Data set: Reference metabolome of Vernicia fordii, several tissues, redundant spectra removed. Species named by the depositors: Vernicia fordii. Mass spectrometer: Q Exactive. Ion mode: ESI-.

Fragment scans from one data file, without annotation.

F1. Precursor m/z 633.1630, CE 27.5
97.0287(3) / 109.0287(8) / 123.0081(3) / 123.0445(4) / 125.0237(65) / 137.0238(8) / 149.0238(7) / 151.0396(7) / 164.0475(3) / 169.0139(100) / 170.0172(4) / 193.0141(6) / 215.0710(4) / 245.0820(3) / 289.0726(10) / 300.9999(6) / 301.0722(7) / 329.1037(3) / 463.1413(4) / 481.1515(29) / 482.1541(4) / 633.1680(5)

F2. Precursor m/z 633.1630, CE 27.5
109.0286(9) / 123.0080(4) / 123.0444(5) / 125.0237(69) / 137.0238(10) / 149.0238(8) / 151.0395(9) / 164.0475(4) / 169.0138(100) / 170.0172(4) / 193.0142(5) / 203.0719(3) / 205.0504(4) / 215.0713(4) / 245.0822(4) / 289.0724(10) / 300.9997(13) / 301.0721(8) / 463.1411(4) / 481.1516(30) / 482.1552(4) / 633.1683(4)

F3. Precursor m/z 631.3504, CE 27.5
57.0334(9) / 61.9872(14) / 83.0127(5) / 109.0287(9) / 123.0443(5) / 125.0237(47) / 137.0238(37) / 145.0289(10) / 149.0238(7) / 159.0446(6) / 169.0138(5) / 187.0401(5) / 203.0714(7) / 245.0825(8) / 253.0512(5) / 271.0619(26) / 289.0726(48) / 359.2812(100) / 360.2849(9) / 481.3185(9) / 587.3586(6) / 631.3519(12)

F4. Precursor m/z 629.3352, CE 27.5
57.0334(7) / 59.0127(5) / 61.9872(6) / 83.0128(5) / 109.0287(8) / 125.0237(40) / 137.0238(31) / 145.0290(10) / 149.0239(7) / 159.0448(5) / 187.0397(5) / 203.0713(7) / 245.0822(7) / 253.0511(5) / 271.0620(24) / 289.0727(45) / 327.2544(8) / 357.2654(100) / 358.2688(12) / 479.3023(10) / 585.3444(5) / 629.3349(7)

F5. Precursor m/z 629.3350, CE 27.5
57.0334(10) / 61.9872(8) / 83.0129(5) / 109.0286(10) / 123.0444(5) / 125.0237(45) / 137.0238(37) / 145.0290(12) / 149.0237(7) / 159.0447(5) / 161.0605(5) / 187.0397(5) / 203.0711(8) / 245.0825(9) / 253.0508(7) / 271.0619(25) / 289.0726(50) / 357.2655(100) / 358.2687(10) / 479.3022(10) / 585.3444(5) / 629.3336(11)

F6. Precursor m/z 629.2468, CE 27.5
58.0049(5) / 59.0127(99) / 71.0127(75) / 72.9920(7) / 85.0285(13) / 87.0078(5) / 89.0234(100) / 95.0129(6) / 101.0235(36) / 113.0236(31) / 119.0342(39) / 125.0237(17) / 131.0343(4) / 143.0344(10) / 149.0449(4) / 161.0450(11) / 169.0139(17) / 179.0558(53) / 285.0400(2) / 313.0573(3) / 465.0695(6) / 593.1540(4)

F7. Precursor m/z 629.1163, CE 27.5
71.0127(7) / 107.0130(9) / 119.0495(20) / 123.0081(13) / 125.0237(78) / 139.0029(5) / 140.0108(5) / 145.0290(11) / 151.0032(9) / 163.0397(15) / 168.0059(9) / 169.0139(100) / 211.0248(12) / 271.0463(8) / 295.0470(5) / 313.0573(29) / 459.0949(14) / 465.0684(43) / 466.0705(5) / 477.1057(6) / 539.2156(6) / 629.1161(94)

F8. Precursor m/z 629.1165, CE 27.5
59.0127(3) / 71.0127(5) / 95.0128(3) / 107.0129(6) / 119.0495(9) / 123.0080(10) / 125.0237(51) / 139.0031(3) / 140.0112(3) / 151.0031(6) / 168.0061(4) / 169.0138(68) / 170.0171(2) / 193.0142(4) / 211.0249(7) / 295.0469(2) / 297.0625(4) / 300.9997(2) / 313.0572(25) / 465.0682(100) / 466.0718(11) / 629.1152(7)

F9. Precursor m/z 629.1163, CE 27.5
71.0127(4) / 107.0130(6) / 123.0080(6) / 125.0237(39) / 139.0031(3) / 151.0032(4) / 168.0060(4) / 169.0138(58) / 170.0174(2) / 193.0142(3) / 211.0247(4) / 297.0618(2) / 313.0572(19) / 465.0682(100) / 466.0716(12) / 629.1151(2)

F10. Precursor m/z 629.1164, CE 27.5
71.0127(5) / 95.0128(2) / 107.0130(8) / 117.0337(4) / 123.0081(13) / 125.0237(77) / 139.0030(3) / 145.0291(7) / 151.0035(6) / 168.0062(6) / 169.0139(100) / 170.0174(4) / 193.0139(4) / 211.0249(9) / 221.0457(7) / 271.0464(4) / 295.0459(4) / 313.0574(24) / 465.0685(73) / 466.0718(7) / 483.0780(3) / 629.1159(57)

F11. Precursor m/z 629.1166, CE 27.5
71.0127(3) / 72.9921(3) / 97.0286(3) / 107.0129(7) / 117.0339(5) / 119.0494(3) / 123.0082(7) / 125.0237(72) / 139.0033(4) / 145.0289(9) / 151.0030(3) / 168.0059(7) / 169.0138(100) / 170.0174(3) / 211.0250(10) / 221.0455(12) / 271.0468(8) / 295.0458(4) / 313.0573(14) / 465.0681(22) / 483.0777(3) / 629.1158(94)

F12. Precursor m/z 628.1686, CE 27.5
59.0127(3) / 61.9872(5) / 71.0127(4) / 107.0130(4) / 123.0080(10) / 125.0238(27) / 132.0210(9) / 133.0288(3) / 134.0367(19) / 138.0554(16) / 139.0030(4) / 151.0031(7) / 160.0161(38) / 161.0240(14) / 168.0058(6) / 169.0139(32) / 175.0397(25) / 193.0504(9) / 313.0584(3) / 434.1106(6) / 452.1205(7) / 628.1682(100)

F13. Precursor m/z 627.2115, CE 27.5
451.1390(1) / 452.1512(4) / 481.1499(7) / 482.1530(2) / 493.1579(1) / 495.1683(15) / 496.1732(4) / 508.1745(3) / 512.1323(1) / 535.1667(2) / 536.1734(2) / 539.1629(1) / 540.1627(2) / 551.1954(35) / 552.1996(8) / 554.1785(2) / 555.1906(2) / 572.1559(3) / 586.1703(2) / 595.1873(9) / 596.1893(1) / 627.2110(100)

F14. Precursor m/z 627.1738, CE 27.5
85.0285(10) / 93.0336(5) / 109.0287(3) / 127.0393(2) / 173.0452(5) / 191.0559(100) / 192.0592(4) / 289.0730(3) / 341.0676(4) / 435.1096(4)

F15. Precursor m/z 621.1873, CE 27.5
79.9563(2) / 96.9592(100) / 523.2198(5)

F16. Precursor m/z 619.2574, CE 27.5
78.9568(27) / 152.9954(17) / 209.1180(10) / 255.2337(26) / 363.1227(4) / 391.2270(7) / 409.2344(3) / 415.1562(3) / 416.1647(13) / 430.1849(3) / 459.1836(100) / 460.1872(19) / 473.1992(15) / 474.2068(9) / 503.1722(4) / 518.1972(46) / 519.1988(8) / 532.2131(7) / 533.2206(72) / 534.2228(11) / 587.2322(7) / 619.2599(73)

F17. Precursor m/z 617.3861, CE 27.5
117.0337(26) / 119.0494(16) / 145.0289(100) / 146.0324(4) / 617.3859(95)

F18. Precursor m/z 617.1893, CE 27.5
59.0127(3) / 61.9873(5) / 71.0127(3) / 85.0283(2) / 95.0127(3) / 101.0232(2) / 107.0131(7) / 111.0082(3) / 123.0080(11) / 124.0166(2) / 125.0237(38) / 136.9872(2) / 139.0031(4) / 140.0109(4) / 151.0032(7) / 168.0061(6) / 169.0139(42) / 171.1025(6) / 209.1184(5) / 447.1671(5) / 465.1772(13) / 617.1887(100)

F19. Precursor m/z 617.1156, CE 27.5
57.0334(2) / 65.0021(4) / 83.0128(9) / 96.9592(2) / 107.0130(6) / 125.0237(12) / 151.0031(42) / 169.0138(100) / 170.0168(4) / 271.0254(3) / 300.0284(5) / 301.0358(4) / 447.0939(6)

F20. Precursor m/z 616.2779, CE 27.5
61.9872(100)

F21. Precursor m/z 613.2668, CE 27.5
59.0127(3) / 61.9871(2) / 71.0127(3) / 79.0179(1) / 85.0283(1) / 95.0127(2) / 101.0234(1) / 107.0129(3) / 111.0079(2) / 123.0081(13) / 125.0237(14) / 139.0031(4) / 140.0107(3) / 141.0188(2) / 151.0031(8) / 151.0761(3) / 168.0064(3) / 169.0139(17) / 299.2024(6) / 433.3341(2) / 551.2510(1) / 613.2664(100)

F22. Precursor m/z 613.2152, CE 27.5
59.0127(3) / 60.9919(12) / 61.9872(9) / 71.0127(3) / 88.9870(69) / 107.0131(2) / 123.0080(10) / 125.0238(13) / 139.0033(3) / 140.0108(2) / 151.0033(8) / 153.0189(2) / 168.0060(3) / 169.0140(15) / 451.1453(2) / 523.2195(100) / 524.2231(18)

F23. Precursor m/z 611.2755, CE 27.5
78.9579(18) / 79.9563(3) / 96.9591(100) / 96.9686(32)

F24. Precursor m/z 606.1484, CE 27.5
71.0126(7) / 85.0284(3) / 95.0129(4) / 96.9591(3) / 107.0129(8) / 123.0081(16) / 124.0163(3) / 125.0237(58) / 139.0029(7) / 140.0110(4) / 140.0710(11) / 151.0031(8) / 168.0060(7) / 169.0139(88) / 170.0171(5) / 193.0139(5) / 211.0250(7) / 297.0635(3) / 313.0573(29) / 465.0680(34) / 466.0748(4) / 606.1479(100)

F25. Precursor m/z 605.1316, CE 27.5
109.0286(23) / 119.0494(28) / 123.0444(15) / 125.0237(61) / 137.0237(22) / 145.0289(11) / 151.0395(17) / 159.0446(10) / 161.0602(18) / 169.0138(35) / 187.0397(9) / 203.0712(29) / 205.0506(18) / 245.0822(24) / 271.0621(18) / 289.0724(100) / 315.0882(22) / 435.1092(21) / 441.0836(12) / 453.1200(83) / 454.1237(14) / 605.1319(25)

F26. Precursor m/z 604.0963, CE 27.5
71.0127(5) / 107.0130(7) / 111.0079(2) / 123.0081(8) / 125.0237(44) / 138.0192(8) / 139.0032(3) / 150.0318(4) / 151.0032(5) / 165.0553(4) / 168.0060(4) / 169.0138(64) / 170.0173(2) / 193.0142(4) / 195.0658(3) / 211.0247(5) / 295.0467(2) / 297.0632(2) / 313.0573(23) / 465.0684(100) / 466.0720(11) / 604.0945(2)

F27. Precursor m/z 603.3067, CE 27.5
78.9580(8) / 79.9563(3) / 96.9592(100) / 96.9683(13) / 125.0238(4) / 169.0139(6)

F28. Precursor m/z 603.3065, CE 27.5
78.9580(7) / 79.9563(2) / 96.9592(100) / 96.9682(13) / 125.0237(2) / 169.0139(2)

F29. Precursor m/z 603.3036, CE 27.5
59.0125(2) / 60.9919(17) / 87.0077(7) / 88.0029(9) / 88.9870(100) / 89.0234(86)

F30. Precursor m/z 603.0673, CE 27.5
78.9580(9) / 79.9564(3) / 96.9592(100) / 96.9683(14) / 98.0238(3) / 125.0237(18) / 161.0240(14) / 169.0139(34) / 177.0190(6) / 189.0189(4) / 217.0143(4) / 229.0509(3) / 271.0620(11) / 300.9998(3) / 311.0568(3) / 433.0936(6) / 451.1043(7)
